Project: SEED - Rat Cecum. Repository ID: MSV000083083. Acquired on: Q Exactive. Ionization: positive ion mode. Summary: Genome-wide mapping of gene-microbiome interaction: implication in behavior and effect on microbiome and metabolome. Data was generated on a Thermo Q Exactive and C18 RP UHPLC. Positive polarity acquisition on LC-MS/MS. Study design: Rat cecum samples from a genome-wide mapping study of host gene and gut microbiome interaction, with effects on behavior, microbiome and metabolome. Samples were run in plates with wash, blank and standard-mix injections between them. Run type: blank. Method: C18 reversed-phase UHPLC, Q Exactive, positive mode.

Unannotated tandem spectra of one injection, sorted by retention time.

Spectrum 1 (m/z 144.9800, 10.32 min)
peak_mz: [144.9819, 121.9660, 103.9554, 62.9294]
i: [40, 1000, 128, 183]

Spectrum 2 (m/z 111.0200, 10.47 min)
peak_mz: [70.0654]
i: [1000]

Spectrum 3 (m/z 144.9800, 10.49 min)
peak_mz: [144.9819, 121.9660, 103.9555, 62.9294]
i: [41, 1000, 119, 204]

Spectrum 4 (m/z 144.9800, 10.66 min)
peak_mz: [144.9821, 121.9661, 103.9556, 62.9295]
i: [33, 1000, 126, 183]

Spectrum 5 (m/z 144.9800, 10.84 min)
peak_mz: [144.9823, 121.9661, 103.9554, 62.9294]
i: [32, 1000, 123, 195]

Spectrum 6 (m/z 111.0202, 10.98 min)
peak_mz: [88.0040, 70.0655]
i: [231, 1000]

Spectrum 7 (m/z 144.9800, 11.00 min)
peak_mz: [144.9819, 121.9661, 103.9555, 62.9294]
i: [34, 1000, 123, 189]

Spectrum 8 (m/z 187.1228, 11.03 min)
peak_mz: [187.1227, 92.1154, 88.0215]
i: [1000, 25, 35]

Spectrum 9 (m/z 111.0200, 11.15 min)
peak_mz: [70.0654]
i: [1000]

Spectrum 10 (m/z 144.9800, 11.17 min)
peak_mz: [144.9818, 121.9660, 103.9554, 62.9294]
i: [31, 1000, 119, 187]

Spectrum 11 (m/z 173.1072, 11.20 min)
peak_mz: [173.1067, 132.9467]
i: [1000, 13]

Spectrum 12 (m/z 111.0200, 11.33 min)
peak_mz: [96.9939, 70.0654]
i: [379, 1000]

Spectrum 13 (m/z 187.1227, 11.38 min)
peak_mz: [187.1223, 183.1545, 122.9649, 88.0214, 51.0093]
i: [1000, 31, 44, 53, 22]

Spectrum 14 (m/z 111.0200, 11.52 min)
peak_mz: [70.0652, 69.0450]
i: [1000, 216]

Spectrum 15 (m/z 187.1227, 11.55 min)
peak_mz: [187.1223, 160.8012, 78.9446]
i: [1000, 31, 29]

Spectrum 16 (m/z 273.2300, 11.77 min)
peak_mz: [273.2328, 264.1857, 235.9632, 230.1909, 152.0496, 148.1122, 104.0250, 79.9378]
i: [1000, 54, 54, 117, 50, 64, 50, 42]

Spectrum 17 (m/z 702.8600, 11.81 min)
peak_mz: [362.9264, 294.9378, 226.9515, 158.9641, 90.9766]
i: [90, 31, 1000, 562, 527]

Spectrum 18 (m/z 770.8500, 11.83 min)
peak_mz: [362.9286, 282.0833, 226.9513, 158.9642, 90.9767]
i: [31, 39, 1000, 557, 512]

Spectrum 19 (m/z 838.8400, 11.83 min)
peak_mz: [460.4133, 430.9138, 362.9265, 275.7441, 253.0068, 226.9513, 221.2238, 158.9642, 90.9767]
i: [42, 54, 186, 36, 38, 1000, 38, 456, 490]
